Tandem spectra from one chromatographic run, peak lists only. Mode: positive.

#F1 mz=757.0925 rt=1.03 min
msms = [
    (646.7502,8),
    (645.0092,14),
    (644.2148,8),
    (644.1415,8),
    (644.0106,100),
    (636.3676,9),
    (629.7552,9),
    (622.0139,11),
    (565.7815,10),
    (540.9376,9),
    (525.8649,8),
    (359.3018,9),
    (136.0711,21),
    (126.0544,9)
]

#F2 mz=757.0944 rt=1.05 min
msms = [
    (645.0123,40),
    (644.0082,100),
    (604.7505,14),
    (548.3069,11),
    (544.4108,11),
    (536.9501,13),
    (517.8359,12),
    (485.9216,11),
    (274.3351,12),
    (259.1163,10),
    (168.0699,11),
    (140.9607,12),
    (136.0699,14),
    (118.9742,11)
]

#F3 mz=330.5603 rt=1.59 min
msms = [
    (282.0287,25),
    (264.0170,25),
    (254.0343,7),
    (246.0065,11),
    (238.0380,11),
    (236.0234,6),
    (224.0217,9),
    (220.0279,12),
    (218.0134,6),
    (206.0123,8),
    (202.0169,16),
    (163.0586,13),
    (162.0549,100),
    (144.0428,13)
]

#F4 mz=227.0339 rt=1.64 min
msms = [
    (224.0229,13),
    (220.0280,18),
    (210.0450,10),
    (206.0125,14),
    (202.0176,18),
    (200.0033,11),
    (190.0191,13),
    (174.0224,13),
    (172.0060,12),
    (163.0561,12),
    (162.0550,100),
    (144.0447,39),
    (134.0600,16),
    (116.0492,19)
]

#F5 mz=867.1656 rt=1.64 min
msms = [
    (660.1146,1),
    (473.0757,2),
    (472.0733,9),
    (471.0706,33),
    (457.0541,1),
    (455.0648,4),
    (454.0634,24),
    (453.0599,100),
    (283.0258,2),
    (282.0287,6),
    (264.0181,5),
    (246.0088,4),
    (208.0599,1)
]

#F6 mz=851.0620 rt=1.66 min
msms = [
    (645.0068,2),
    (644.0095,10),
    (475.0992,2),
    (457.0793,7),
    (440.0747,3),
    (439.0718,22),
    (438.0840,5),
    (437.0812,17),
    (411.0816,2),
    (393.0612,2),
    (232.0450,2),
    (231.0454,12),
    (230.0426,100),
    (181.2137,1)
]

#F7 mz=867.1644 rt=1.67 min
msms = [
    (473.0736,2),
    (472.0765,4),
    (471.0704,30),
    (457.0531,1),
    (455.0643,6),
    (454.0630,28),
    (453.0601,100),
    (300.0384,2),
    (283.0313,2),
    (282.0282,9),
    (264.0170,6),
    (246.1873,1),
    (246.0079,2),
    (245.1885,2)
]

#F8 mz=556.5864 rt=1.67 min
msms = [
    (528.0375,17),
    (509.0132,49),
    (439.0677,17),
    (359.0372,41),
    (347.0939,17),
    (283.0353,17),
    (282.0312,63),
    (273.0225,79),
    (264.0171,31),
    (252.0215,16),
    (208.0614,17),
    (190.0502,24),
    (162.0562,100),
    (146.0593,14)
]

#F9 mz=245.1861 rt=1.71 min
msms = [
    (238.0381,18),
    (236.0213,19),
    (224.0245,11),
    (220.0264,20),
    (218.0107,12),
    (206.0118,17),
    (202.0180,20),
    (192.0323,10),
    (184.0063,14),
    (174.0228,12),
    (162.0549,100),
    (144.0451,32),
    (134.0592,11),
    (116.0484,13)
]

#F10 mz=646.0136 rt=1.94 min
msms = [
    (644.0093,100),
    (523.3605,14),
    (514.8275,17),
    (504.8703,15),
    (498.9971,13),
    (492.3935,15),
    (489.7899,12),
    (482.2388,12),
    (456.4269,13),
    (432.5148,12),
    (424.8550,15),
    (408.4903,12),
    (130.0881,12),
    (110.0684,12)
]

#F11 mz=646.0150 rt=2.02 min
msms = [
    (644.0099,100),
    (563.7735,10),
    (525.5320,10),
    (489.3427,10),
    (488.8093,12),
    (483.3614,9),
    (461.0338,10),
    (436.1772,10),
    (428.8430,10),
    (419.0605,9),
    (402.0591,11),
    (341.2364,10),
    (159.0829,13),
    (91.0534,10)
]

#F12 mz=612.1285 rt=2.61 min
msms = [
    (477.0288,10),
    (439.0832,36),
    (422.0729,26),
    (421.0712,100),
    (284.0447,25),
    (267.0396,12),
    (266.0324,67),
    (249.0275,10),
    (248.0239,55),
    (230.0144,29),
    (192.0626,13),
    (186.0232,10),
    (174.0551,12),
    (146.0601,15)
]

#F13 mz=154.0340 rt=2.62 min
msms = [
    (146.0594,22),
    (145.0536,14),
    (144.0418,21),
    (134.9455,12),
    (133.0516,68),
    (132.0436,51),
    (130.0647,24),
    (129.0568,86),
    (128.0482,100),
    (117.0568,30),
    (116.9318,16),
    (114.0308,13),
    (104.0481,33),
    (102.0459,55)
]

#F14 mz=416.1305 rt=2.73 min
msms = [
    (416.1302,100),
    (368.2195,8),
    (309.1157,11),
    (215.1210,6),
    (205.0100,7),
    (203.0677,6),
    (170.0593,7),
    (166.1143,6),
    (155.1161,7),
    (146.0627,6),
    (134.0632,6),
    (130.0460,6),
    (102.0545,8),
    (86.0966,7)
]

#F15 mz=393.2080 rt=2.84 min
msms = [
    (393.2077,100),
    (339.8865,8),
    (321.0721,9),
    (268.9194,9),
    (268.0930,10),
    (267.0876,11),
    (258.1143,9),
    (238.0847,13),
    (237.1116,8),
    (178.0886,17),
    (160.0975,10),
    (116.0714,10),
    (110.0714,9),
    (97.0642,9)
]

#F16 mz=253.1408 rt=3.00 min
msms = [
    (236.9507,22),
    (234.9518,100),
    (221.0882,13),
    (216.9377,21),
    (212.1125,14),
    (210.0514,15),
    (205.0830,24),
    (199.9218,15),
    (198.9298,39),
    (192.9589,15),
    (165.0196,14),
    (158.0797,18),
    (105.0689,13),
    (97.9889,19)
]

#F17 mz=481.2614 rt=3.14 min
msms = [
    (481.2604,100),
    (448.3050,16),
    (346.1271,16),
    (305.1224,19),
    (301.2156,16),
    (261.0850,18),
    (258.1586,24),
    (253.1922,21),
    (240.1254,17),
    (187.0722,20),
    (177.0526,30),
    (156.0758,22),
    (102.0586,17),
    (95.0593,16)
]

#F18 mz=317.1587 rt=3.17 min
msms = [
    (317.1567,65),
    (271.1023,19),
    (258.1084,14),
    (251.0719,17),
    (251.0242,17),
    (246.1404,26),
    (245.1347,100),
    (233.0183,13),
    (216.0684,13),
    (211.0225,15),
    (188.0658,13),
    (167.0150,13),
    (159.0919,14),
    (86.0977,13)
]

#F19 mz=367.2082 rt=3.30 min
msms = [
    (367.2112,100),
    (255.0524,17),
    (245.0429,13),
    (197.1261,13),
    (192.0653,20),
    (175.0768,16),
    (172.0337,12),
    (163.0809,12),
    (162.0883,15),
    (145.0986,14),
    (120.0808,27),
    (110.0956,12),
    (103.0572,14),
    (99.0584,12)
]

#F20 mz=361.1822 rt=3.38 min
msms = [
    (361.1847,45),
    (290.1656,15),
    (289.1618,100),
    (244.1424,6),
    (231.1226,7),
    (186.1248,6),
    (177.0501,5),
    (170.0292,6),
    (167.0844,6),
    (161.1431,5),
    (147.0801,6),
    (144.0769,7),
    (132.0432,7),
    (98.0598,6)
]

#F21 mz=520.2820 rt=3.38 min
msms = [
    (520.2778,21),
    (518.2045,35),
    (372.1822,20),
    (363.1673,23),
    (263.1393,37),
    (220.1325,29),
    (212.1473,39),
    (211.1448,100),
    (206.1178,35),
    (183.1519,23),
    (136.0749,22),
    (120.0800,59),
    (116.0703,53),
    (112.1099,22)
]

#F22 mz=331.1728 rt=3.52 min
msms = [
    (331.1717,53),
    (329.2304,5),
    (329.1944,7),
    (260.1553,12),
    (259.1524,100),
    (247.0832,6),
    (245.1013,5),
    (236.1501,7),
    (235.0803,4),
    (188.0721,5),
    (159.1198,6),
    (147.0490,4),
    (110.0414,4),
    (91.0553,4)
]

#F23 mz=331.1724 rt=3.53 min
msms = [
    (331.1721,80),
    (270.1008,5),
    (265.0838,4),
    (260.1545,12),
    (259.1518,100),
    (247.0761,7),
    (227.0589,5),
    (213.0847,5),
    (210.0907,6),
    (201.1159,4),
    (151.1069,4),
    (147.0485,7),
    (121.0650,5),
    (107.0486,7)
]

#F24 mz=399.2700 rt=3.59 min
msms = [
    (399.2709,100),
    (397.2575,22),
    (393.0340,20),
    (383.0873,20),
    (381.1909,20),
    (355.0902,22),
    (352.9954,19),
    (327.0948,18),
    (309.0819,25),
    (227.1773,23),
    (223.0924,18),
    (177.1265,20),
    (105.0709,19),
    (93.0695,19)
]

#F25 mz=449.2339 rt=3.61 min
msms = [
    (449.2340,77),
    (379.2188,9),
    (378.2181,20),
    (377.2138,100),
    (327.1209,40),
    (285.1059,7),
    (205.0528,7),
    (191.0759,7),
    (180.0888,8),
    (177.0630,7),
    (166.0732,10),
    (151.1103,8),
    (123.0416,9),
    (103.0571,7)
]

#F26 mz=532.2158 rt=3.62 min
msms = [
    (532.2162,100),
    (513.2621,7),
    (315.0649,8),
    (307.0938,8),
    (305.0926,13),
    (286.1351,9),
    (248.0999,9),
    (237.1544,8),
    (156.0767,9),
    (130.0850,8),
    (120.0799,9),
    (116.0705,12),
    (110.0690,9),
    (93.0715,8)
]

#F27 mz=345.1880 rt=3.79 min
msms = [
    (345.1878,67),
    (274.1707,11),
    (273.1674,100),
    (228.0455,2),
    (215.1232,2),
    (211.1476,2),
    (207.0971,2),
    (187.1190,2),
    (171.1196,2),
    (159.1160,2),
    (151.0359,2),
    (120.0817,2),
    (107.0868,2),
    (91.0524,2)
]

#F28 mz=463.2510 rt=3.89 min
msms = [
    (463.2509,100),
    (461.3000,5),
    (392.2340,19),
    (391.2300,92),
    (383.1789,4),
    (351.1854,6),
    (294.1841,4),
    (255.1079,5),
    (247.0802,4),
    (207.0360,4),
    (150.0589,5),
    (137.0653,4),
    (110.0732,4),
    (97.1014,6)
]

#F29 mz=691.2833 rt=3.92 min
msms = [
    (691.2834,100),
    (689.2666,7),
    (504.7957,5),
    (465.2020,10),
    (443.1677,5),
    (383.2731,8),
    (380.1631,6),
    (335.0575,5),
    (334.0642,5),
    (333.0593,30),
    (303.1646,5),
    (275.2084,5),
    (182.0793,6),
    (126.1236,6)
]

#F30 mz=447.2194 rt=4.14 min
msms = [
    (447.2168,75),
    (385.1768,16),
    (377.1949,17),
    (376.1996,30),
    (375.1986,100),
    (369.1900,18),
    (359.1211,14),
    (331.0804,13),
    (321.0779,14),
    (317.1944,33),
    (269.1175,21),
    (212.0633,14),
    (211.1482,18),
    (147.1176,20)
]

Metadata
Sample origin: Mus musculus
Mass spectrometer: maXis
Treatment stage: Pre-treatment
Time: d2 before treamtent
Treatment: 6SL in drinking water
Method: C18 reverse phase, positive ESI LC-MS/MS
Material: feces
